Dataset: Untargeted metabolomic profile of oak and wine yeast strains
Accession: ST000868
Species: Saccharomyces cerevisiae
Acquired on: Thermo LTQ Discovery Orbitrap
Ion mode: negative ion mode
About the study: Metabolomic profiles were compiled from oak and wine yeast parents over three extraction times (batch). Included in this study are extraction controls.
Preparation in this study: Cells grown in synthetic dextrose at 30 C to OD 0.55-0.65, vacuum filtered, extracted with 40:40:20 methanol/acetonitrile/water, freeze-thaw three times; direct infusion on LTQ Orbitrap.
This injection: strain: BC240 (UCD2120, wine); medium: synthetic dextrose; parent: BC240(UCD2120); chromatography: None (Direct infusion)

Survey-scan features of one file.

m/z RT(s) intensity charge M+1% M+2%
174.948 6 8.7e4 - - -
164.137 6 8.6e4 - - -
72.940 6 8.1e4 - - -
72.945 6 6.5e4 - - -
134.048 6 6.5e4 - - -
72.953 6 6.1e4 - - -
72.947 6 5.3e4 - - -
72.960 6 5.2e4 - - -
426.024 6 4.1e4 - - -
96.961 7 2.0e7 1 0 -
656.289 7 3.5e5 3 79 -
218.906 7 1.8e5 - - -
369.040 7 9.9e4 - - -
174.938 7 9.0e4 - - -
272.090 7 7.2e4 - - -
263.476 7 6.2e4 - - -
326.504 7 5.1e4 - - -
72.881 7 4.8e4 - - -
217.910 7 4.0e4 - - -
656.773 7 1.7e5 - - -
314.865 7 8.9e4 - - -
138.981 7 6.1e4 - - -
265.149 7 5.9e4 - - -
218.914 7 4.3e4 - - -
321.175 7 4.0e4 - - -
315.255 7 2.8e4 - - -
339.201 7 2.7e4 - - -
81.635 7 2.5e4 - - -
216.910 8 2.2e6 - - -
655.968 8 3.3e5 - - -
299.260 8 1.5e5 - - -
314.878 8 1.1e5 - - -
163.993 8 1.1e5 - - -
163.943 8 8.7e4 - - -
472.783 8 8.2e4 - - -
143.047 8 7.6e4 - - -
163.970 8 6.1e4 - - -
72.883 8 4.9e4 - - -
565.049 8 4.1e4 - - -
163.950 8 3.9e4 - - -
253.218 8 1.1e5 - - -
354.830 8 7.8e4 - - -
163.982 8 7.3e4 - - -
272.232 8 4.6e4 - - -
292.896 8 4.6e4 - - -
232.903 8 3.4e4 - - -
370.805 9 8.2e4 - - -
72.874 9 5.1e4 - - -
388.157 9 4.1e4 - - -
428.819 9 3.7e4 - - -
352.834 9 4.3e5 - - -
656.544 9 4.0e5 - - -
656.444 9 3.7e5 - - -
119.036 9 1.9e5 - - -
97.960 9 1.7e5 - - -
164.152 9 8.4e4 - - -
114.057 9 5.5e4 - - -
88.041 9 5.1e4 - - -
313.239 9 4.3e4 - - -
96.961 10 2.3e7 - - -
194.928 10 4.9e6 - - -
79.958 10 3.7e6 - - -
227.202 10 2.9e6 1 13 -
98.956 10 1.1e6 - - -
89.025 10 5.3e5 - - -
281.249 10 2.8e5 1 25 -
171.140 10 2.1e5 - - -
330.852 10 2.0e5 - - -
81.954 10 1.6e5 - - -
466.775 10 8.0e4 - - -
164.012 10 7.5e4 - - -
130.088 10 7.2e4 - - -
450.800 10 6.2e4 - - -
195.927 10 5.5e4 - - -
116.072 10 5.3e4 - - -
297.244 10 5.2e4 - - -
72.920 10 5.0e4 - - -
269.213 10 4.9e4 - - -
101.025 10 5.8e5 - - -
78.960 10 5.0e5 - - -
368.808 10 4.6e5 - - -
196.924 10 3.6e5 - - -
71.014 10 3.3e5 - - -
655.824 10 2.0e5 - - -
98.965 10 1.8e5 - - -
87.009 10 1.1e5 - - -
196.933 10 7.0e4 - - -
485.718 10 5.2e4 - - -
72.993 10 4.5e4 - - -
91.041 10 4.1e4 - - -
72.866 10 4.1e4 - - -
302.534 10 3.1e4 - - -
287.224 10 3.0e4 - - -
656.374 11 3.7e5 - - -
59.014 11 2.0e5 - - -
271.229 11 2.0e5 - - -
326.557 11 1.8e5 - - -
164.047 11 1.4e5 - - -
164.039 11 1.0e5 - - -
95.015 11 9.5e4 - - -
656.122 11 3.4e5 3 88 -
199.171 11 9.9e4 - - -
223.029 11 7.9e4 - - -
72.927 11 7.3e4 - - -
233.884 11 5.7e4 - - -
118.052 11 4.8e4 - - -
83.014 11 3.9e4 - - -
132.997 11 3.6e4 - - -
265.012 11 2.6e4 - - -
232.884 12 4.0e6 - - -
79.958 12 3.3e6 - - -
128.036 12 2.9e5 - - -
656.413 12 2.4e5 - - -
488.757 12 1.3e5 - - -
504.731 12 1.2e5 - - -
656.842 12 1.0e5 - - -
72.927 12 9.2e4 - - -
656.878 12 7.3e4 - - -
490.754 12 5.2e4 - - -
656.986 12 4.8e4 - - -
243.197 12 3.4e4 - - -
96.961 12 1.9e7 - - -
656.176 12 3.0e5 - - -
314.980 12 2.2e5 - - -
234.879 12 2.1e5 - - -
234.884 12 1.2e5 - - -
164.023 12 8.8e4 - - -
118.981 12 8.2e4 - - -
164.043 12 8.0e4 - - -
326.577 12 7.2e4 - - -
119.206 12 3.9e4 - - -
72.937 12 3.7e4 - - -
265.996 12 3.4e4 - - -
72.965 12 2.6e4 - - -
655.951 12 3.9e5 - - -
656.153 12 3.2e5 - - -
224.948 12 1.6e5 - - -
163.990 12 7.3e4 - - -
164.018 12 6.8e4 - - -
655.583 12 6.3e4 - - -
679.377 12 6.1e4 - - -
95.953 12 4.2e4 - - -
176.937 12 3.0e4 - - -
419.412 12 2.7e4 - - -
194.938 13 1.1e6 - - -
656.595 13 2.3e5 - - -
406.764 13 1.4e5 - - -
656.908 13 7.4e4 - - -
148.992 13 5.3e4 - - -
72.970 13 5.2e4 - - -
72.959 13 5.1e4 - - -
164.171 13 5.0e4 - - -
657.068 13 4.9e4 - - -
115.041 13 4.6e4 - - -
266.959 13 4.3e4 - - -
356.991 13 4.1e4 - - -
164.201 13 4.1e4 - - -
275.018 13 4.1e4 - - -
311.169 13 3.9e4 - - -
269.249 13 3.9e4 - - -
72.963 13 3.8e4 - - -
72.974 13 3.2e4 - - -
655.977 13 3.0e5 - - -
254.866 13 2.4e5 - - -
326.539 13 2.2e5 - - -
404.045 13 1.4e5 - - -
390.791 13 1.1e5 - - -
72.899 13 6.9e4 - - -
325.185 13 6.2e4 - - -
272.839 13 5.2e4 - - -
451.330 13 3.9e4 - - -
96.970 14 1.0e6 - - -
656.491 14 4.5e5 - - -
111.009 14 4.5e5 - - -
379.070 14 3.3e5 - - -
270.840 14 3.1e5 - - -
272.057 14 1.8e5 - - -
254.959 14 1.2e5 - - -
164.094 14 9.1e4 - - -
72.939 14 8.4e4 - - -
164.131 14 8.1e4 - - -
72.945 14 6.3e4 - - -
191.020 14 6.2e4 - - -
164.148 14 6.1e4 - - -
392.089 14 5.7e4 - - -
238.892 14 5.2e4 - - -
164.143 14 5.1e4 - - -
108.997 14 4.4e4 - - -
164.156 14 3.8e4 - - -
187.026 14 3.1e4 - - -
72.953 14 3.1e4 - - -
393.086 14 2.0e5 - - -
450.903 14 1.9e5 - - -
285.010 14 1.5e5 - - -
206.938 14 1.3e5 - - -
164.088 14 9.9e4 - - -
164.071 14 9.4e4 - - -
378.074 14 9.1e4 - - -
775.467 14 7.2e4 - - -
72.949 14 6.3e4 - - -
72.921 14 6.1e4 - - -
374.817 14 5.4e4 - - -
72.948 14 5.2e4 - - -
284.014 14 4.4e4 - - -
699.438 14 4.2e4 - - -
129.020 14 4.2e4 - - -
72.955 14 3.2e4 - - -
216.929 14 3.1e4 - - -
310.012 14 3.1e4 - - -
339.201 14 3.0e4 - - -
412.772 14 2.8e4 - - -
277.024 15 6.7e5 1 6 -
656.316 15 4.2e5 - - -
306.077 15 2.6e5 - - -
656.624 15 1.6e5 - - -
495.044 15 1.0e5 - - -
656.584 15 8.9e4 - - -
164.100 15 7.6e4 - - -
352.937 15 6.2e4 - - -
326.110 15 5.6e4 - - -
173.010 15 4.8e4 - - -
428.746 15 4.0e4 - - -
72.956 15 3.3e4 - - -
147.050 15 3.1e4 - - -
656.280 15 2.5e5 2 41 -
326.562 15 1.9e5 - - -
168.992 15 1.6e5 - - -
434.930 15 1.2e5 - - -
164.066 15 1.0e5 - - -
156.991 15 8.7e4 - - -
73.030 15 4.2e4 - - -
281.970 15 4.2e4 - - -
570.834 15 3.1e4 - - -
277.034 16 5.1e5 - - -
174.089 16 3.1e5 - - -
134.917 16 2.4e5 - - -
85.030 16 2.1e5 - - -
164.007 16 1.2e5 - - -
321.064 16 8.5e4 - - -
194.947 16 8.3e4 - - -
72.897 16 5.9e4 - - -
85.011 16 5.5e4 - - -
363.112 16 5.1e4 - - -
319.926 16 4.9e4 - - -
302.968 16 2.9e4 - - -
655.719 16 4.1e5 - - -
102.057 16 2.5e5 - - -
125.025 16 1.3e5 - - -
376.946 16 1.0e5 - - -
555.156 16 9.6e4 - - -
308.199 16 9.1e4 - - -
232.903 16 7.2e4 - - -
335.080 16 6.8e4 - - -
163.963 16 6.6e4 - - -
472.885 16 6.0e4 - - -
72.895 16 5.9e4 - - -
72.873 16 5.2e4 - - -
323.191 16 5.0e4 - - -
221.013 16 4.3e4 - - -
367.106 17 4.0e6 1 11 2
145.063 17 7.7e5 1 8 -
146.047 17 7.1e5 - - -
113.025 17 5.2e5 - - -
655.939 17 3.4e5 - - -
247.064 17 3.3e5 - - -
655.926 17 3.2e5 - - -
307.085 17 2.7e5 - - -
655.794 17 2.6e5 - - -
655.844 17 2.3e5 - - -
655.768 17 2.0e5 - - -
655.611 17 1.6e5 - - -
187.043 17 1.6e5 - - -
184.002 17 1.5e5 - - -
325.126 17 1.5e5 - - -
143.036 17 1.5e5 - - -
292.822 17 1.4e5 - - -
132.031 17 1.3e5 - - -
655.668 17 1.2e5 - - -
163.977 17 1.0e5 - - -
228.920 17 9.5e4 - - -
246.067 17 9.4e4 - - -
205.053 17 9.2e4 - - -
277.075 17 8.4e4 - - -
354.153 17 7.9e4 - - -
157.032 17 7.6e4 - - -
308.796 17 7.4e4 - - -
72.874 17 6.5e4 - - -
163.950 17 6.4e4 - - -
72.876 17 6.1e4 - - -
344.033 17 6.0e4 - - -
321.211 17 5.5e4 - - -
554.160 17 5.5e4 - - -
360.972 17 4.9e4 - - -
334.926 17 4.6e4 - - -
141.017 17 4.1e4 - - -
361.008 17 3.2e4 - - -
81.636 17 2.4e4 - - -
366.110 17 9.0e5 - - -
131.083 17 5.2e5 - - -
164.033 17 9.7e4 - - -
283.031 17 8.5e4 - - -
655.547 17 7.7e4 - - -
72.889 17 7.6e4 - - -
127.052 17 7.5e4 - - -
306.089 17 7.1e4 - - -
163.998 17 7.0e4 - - -
163.984 17 6.9e4 - - -
390.799 17 5.6e4 - - -
139.008 17 5.4e4 - - -
217.013 17 4.8e4 - - -
318.952 17 4.5e4 - - -
353.169 17 4.4e4 - - -
72.862 17 4.2e4 - - -
303.952 17 3.8e4 - - -
232.930 17 3.7e4 - - -
326.484 17 3.3e4 - - -
169.032 17 3.3e4 - - -
359.121 18 3.8e5 1 9 -
655.883 18 2.1e5 - - -
163.980 18 8.2e4 - - -
163.971 18 7.4e4 - - -
164.026 18 6.5e4 - - -
154.063 18 5.1e4 - - -
72.878 18 4.4e4 - - -
341.909 18 3.6e4 - - -
326.590 18 3.4e4 - - -
225.008 18 2.6e4 - - -
161.046 18 4.1e5 - - -
244.894 18 7.9e4 - - -
227.141 18 5.7e4 - - -
153.018 18 5.4e4 - - -
309.029 18 5.2e4 - - -
183.018 18 5.0e4 - - -
97.030 18 3.2e4 - - -
356.792 18 2.8e4 - - -
179.057 19 8.6e5 1 7 -
173.105 19 2.3e5 - - -
336.963 19 7.7e4 - - -
168.029 19 7.6e4 - - -
131.036 19 7.2e4 - - -
656.966 19 5.8e4 - - -
72.941 19 4.5e4 - - -
326.507 19 3.1e4 - - -
346.984 19 3.0e4 - - -
656.570 19 4.6e5 - - -
326.546 19 2.3e5 - - -
164.149 19 1.2e5 - - -
145.099 19 7.0e4 - - -
164.139 19 6.9e4 - - -
216.125 19 5.6e4 - - -
72.949 19 5.4e4 - - -
164.174 19 4.8e4 - - -
164.160 19 4.4e4 - - -
99.009 19 3.9e4 - - -
325.185 19 2.9e4 - - -
326.515 20 1.8e5 - - -
164.117 20 1.1e5 - - -
164.169 20 9.4e4 - - -
72.946 20 6.9e4 - - -
281.109 20 5.6e4 - - -
252.886 20 4.2e4 - - -
304.849 20 4.2e4 - - -
251.098 20 3.4e4 - - -
272.830 20 3.3e4 - - -
72.975 20 3.3e4 - - -
202.904 20 2.8e4 - - -
167.044 20 2.7e4 - - -
656.449 20 4.4e5 - - -
656.041 20 1.6e5 - - -
164.131 20 9.5e4 - - -
164.097 20 7.5e4 - - -
72.938 20 6.9e4 - - -
216.956 20 5.2e4 - - -
439.275 20 4.6e4 - - -
162.049 20 2.8e4 - - -
656.380 21 4.1e5 - - -
656.287 21 2.9e5 - - -
164.077 21 1.1e5 - - -
164.081 21 1.0e5 - - -
655.807 21 7.7e4 - - -
164.058 21 7.6e4 - - -
172.099 21 3.4e4 - - -
149.046 21 3.3e4 - - -
656.334 21 3.9e5 - - -
656.394 21 3.6e5 - - -
157.064 21 1.5e5 - - -
164.140 21 1.0e5 - - -
164.090 21 9.6e4 - - -
238.860 21 6.8e4 - - -
256.855 21 5.8e4 - - -
72.946 21 5.8e4 - - -
174.909 21 3.6e4 - - -
346.838 21 3.5e4 - - -
656.579 22 3.4e5 - - -
164.113 22 1.2e5 - - -
72.956 22 9.5e4 - - -
164.153 22 9.3e4 - - -
72.940 22 8.3e4 - - -
72.932 22 6.5e4 - - -
268.861 22 5.7e4 - - -
